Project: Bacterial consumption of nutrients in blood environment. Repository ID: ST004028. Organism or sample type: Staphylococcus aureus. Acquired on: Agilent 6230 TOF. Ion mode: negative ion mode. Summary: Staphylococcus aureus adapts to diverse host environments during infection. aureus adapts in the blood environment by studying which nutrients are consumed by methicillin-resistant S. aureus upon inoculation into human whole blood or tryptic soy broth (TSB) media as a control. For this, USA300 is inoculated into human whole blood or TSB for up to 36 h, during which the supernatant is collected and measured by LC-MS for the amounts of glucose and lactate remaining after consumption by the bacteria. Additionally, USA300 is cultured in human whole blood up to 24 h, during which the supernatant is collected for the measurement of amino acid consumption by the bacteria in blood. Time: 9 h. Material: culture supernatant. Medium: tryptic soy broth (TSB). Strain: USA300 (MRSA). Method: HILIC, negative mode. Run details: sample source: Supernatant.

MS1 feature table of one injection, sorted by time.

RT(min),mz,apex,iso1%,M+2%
3.29,274.886,7.2e3,-,-
3.29,243.056,5.6e3,-,-
3.29,593.165,5.5e3,-,-
3.31,273.106,1.4e4,-,-
3.31,273.137,1.2e4,-,-
3.31,584.163,1.0e4,-,-
3.31,421.157,8.9e3,-,-
3.31,388.182,8.3e3,-,-
3.31,559.132,8.2e3,-,-
3.31,394.845,7.6e3,-,-
3.31,507.177,6.3e3,-,-
3.31,599.236,5.6e3,-,-
3.32,420.161,2.1e4,-,-
3.32,247.054,1.1e4,-,-
3.32,417.084,1.1e4,-,-
3.32,416.142,7.5e3,-,-
3.32,324.097,6.7e3,-,-
3.34,371.080,3.3e4,-,-
3.34,179.054,2.7e4,-,-
3.34,394.067,2.5e4,-,-
3.34,355.069,2.4e4,19,-
3.34,341.108,2.3e4,-,-
3.34,394.111,1.3e4,-,-
3.34,413.163,1.0e4,-,-
3.34,360.121,8.8e3,-,-
3.34,484.139,8.7e3,-,-
3.34,513.225,8.1e3,-,-
3.34,257.085,7.2e3,-,-
3.34,453.158,6.8e3,-,-
3.34,437.157,6.3e3,-,-
3.34,347.100,6.0e3,-,-
3.34,599.227,5.6e3,-,-
3.34,832.456,5.4e3,-,-
3.34,506.178,5.3e3,-,-
3.36,439.097,1.3e4,-,-
3.36,495.186,1.3e4,37,-
3.36,441.110,1.2e4,-,-
3.36,417.076,9.5e3,-,-
3.36,317.097,9.4e3,-,-
3.36,496.084,8.4e3,-,-
3.36,274.110,6.4e3,-,-
3.36,372.074,6.1e3,-,-
3.36,581.233,6.0e3,-,-
3.36,518.212,5.7e3,-,-
3.36,438.152,5.7e3,-,-
3.36,622.315,5.5e3,-,-
3.36,570.278,5.4e3,-,-
3.37,289.070,2.7e4,-,-
3.37,326.073,1.5e4,-,-
3.37,367.088,1.3e4,-,-
3.37,273.123,1.3e4,-,-
3.37,487.243,1.1e4,-,-
3.37,422.166,8.6e3,-,-
3.37,220.054,8.3e3,-,-
3.37,517.222,7.3e3,-,-
3.37,374.146,6.8e3,-,-
3.37,761.416,6.4e3,-,-
3.37,303.146,6.4e3,-,-
3.37,433.152,6.2e3,-,-
3.37,423.146,6.1e3,-,-
3.37,257.088,6.0e3,-,-
3.37,509.236,5.8e3,-,-
3.39,486.184,4.6e4,28,-
3.39,266.073,2.6e4,-,-
3.39,303.089,1.6e4,-,-
3.39,352.103,9.4e3,-,-
3.39,730.253,9.0e3,46,-
3.39,623.197,7.8e3,57,-
3.39,541.246,5.5e3,-,-
3.41,248.040,7.3e3,-,-
3.41,1067.930,6.2e3,-,-
3.41,651.290,5.3e3,-,-
3.42,291.089,2.3e4,-,-
3.42,321.084,2.2e4,-,-
3.42,406.172,1.9e4,-,-
3.42,482.204,9.9e3,-,-
3.42,315.112,8.2e3,-,-
3.42,407.165,6.6e3,-,-
3.42,111.867,5.7e3,-,-
3.42,354.121,5.6e3,-,-
3.42,297.082,5.5e3,-,-
3.44,351.088,4.0e4,-,-
3.44,395.112,2.1e4,-,-
3.44,531.163,1.9e4,-,-
3.44,573.251,1.9e4,-,-
3.44,614.277,1.1e4,-,-
3.44,300.035,9.8e3,-,-
3.44,533.166,8.9e3,-,-
3.44,360.126,8.0e3,-,-
3.44,398.159,8.0e3,-,-
3.44,346.098,7.0e3,-,-
3.44,431.182,6.7e3,-,-
3.46,393.118,4.6e4,-,-
3.46,318.099,9.6e3,-,-
3.46,391.210,8.0e3,-,-
3.46,376.105,7.2e3,-,-
3.46,458.174,7.0e3,-,-
3.46,466.165,6.7e3,-,-
3.46,63.991,5.8e3,-,-
3.47,375.066,1.7e4,-,-
3.47,339.085,1.5e4,-,-
3.47,613.271,1.5e4,-,-
3.47,196.030,1.2e4,-,-
3.47,472.170,8.5e3,-,-
3.47,351.171,8.2e3,-,-
3.47,617.245,7.7e3,54,-
3.47,497.298,7.5e3,-,-
3.47,418.160,6.1e3,-,-
3.47,489.977,6.1e3,-,-
3.49,357.128,1.4e4,-,-
3.49,303.152,6.3e3,-,-
3.49,416.153,6.0e3,-,-
3.49,374.168,5.9e3,-,-
3.49,551.978,5.7e3,-,-
3.49,402.215,5.4e3,-,-
3.51,370.020,1.4e4,-,-
3.51,326.067,1.2e4,-,-
3.51,452.181,1.2e4,-,-
3.51,435.216,1.1e4,-,-
3.51,390.141,7.7e3,-,-
3.51,433.160,6.9e3,-,-
3.51,299.098,6.9e3,-,-
3.51,532.171,5.7e3,-,-
3.52,319.081,2.9e4,-,-
3.52,519.198,1.1e4,-,-
3.52,432.018,1.1e4,-,-
3.52,361.150,7.2e3,-,-
3.52,1021.594,7.1e3,-,-
3.52,444.241,7.0e3,-,-
3.52,360.118,6.7e3,-,-
3.52,427.977,5.7e3,-,-
3.52,316.145,5.3e3,-,-
3.54,312.059,4.1e4,-,-
3.54,369.140,3.3e4,-,-
3.54,214.082,2.8e4,-,-
3.54,328.076,2.3e4,-,-
3.54,260.088,1.9e4,-,-
3.54,537.265,1.5e4,-,-
3.54,357.130,1.4e4,-,-
3.54,308.020,1.2e4,-,-
3.54,339.123,1.2e4,-,-
3.54,275.064,1.1e4,-,-
3.54,420.140,9.9e3,-,-
3.54,413.168,9.5e3,-,-
3.54,987.337,9.4e3,43,-
3.54,292.071,9.2e3,-,-
3.54,220.067,9.2e3,-,-
3.54,483.214,8.3e3,-,-
3.54,310.017,7.4e3,-,-
3.54,346.102,7.3e3,-,-
3.54,454.180,7.2e3,-,-
3.54,397.169,7.2e3,-,-
3.54,324.092,6.3e3,-,-
3.54,318.050,6.2e3,-,-
3.54,711.257,5.5e3,-,-
3.54,386.147,5.4e3,-,-
3.56,335.078,2.0e4,-,-
3.56,436.133,9.3e3,-,-
3.56,285.142,6.5e3,-,-
3.56,485.218,6.4e3,-,-
3.56,427.104,5.3e3,-,-
3.57,291.081,1.1e4,-,-
3.57,499.193,1.0e4,-,-
3.57,138.889,8.6e3,-,-
3.57,497.287,8.3e3,-,-
3.57,496.303,7.8e3,-,-
3.59,442.162,1.8e4,-,-
3.59,155.864,1.7e4,-,-
3.59,815.339,1.6e4,56,-
3.59,482.193,1.1e4,-,-
3.59,315.114,1.1e4,-,-
3.59,297.097,8.4e3,-,-
3.59,154.963,7.1e3,-,-
3.59,305.074,6.9e3,-,-
3.61,153.867,2.5e4,-,-
3.61,419.137,1.7e4,-,-
3.61,465.182,9.0e3,-,-
3.61,423.171,5.5e3,-,-
3.61,579.218,5.3e3,-,-
3.62,137.891,2.6e4,-,-
3.62,300.041,7.0e3,-,-
3.62,368.123,5.8e3,-,-
3.64,290.075,4.4e4,-,-
3.64,328.188,1.7e4,-,-
3.64,312.190,1.2e4,-,-
3.64,1021.608,8.2e3,-,-
3.64,302.072,5.5e3,-,-
3.66,349.165,1.6e4,-,-
3.66,406.119,1.5e4,-,-
3.66,311.086,1.3e4,-,-
3.66,470.194,1.2e4,-,-
3.66,156.924,8.2e3,-,-
3.66,339.196,5.6e3,-,-
3.67,823.553,2.5e4,51,16
3.69,343.130,2.8e4,-,-
3.69,382.109,1.5e4,-,-
3.69,439.089,1.4e4,-,-
3.69,363.115,6.3e3,-,-
3.71,157.010,7.6e3,-,-
3.71,371.143,6.9e3,-,-
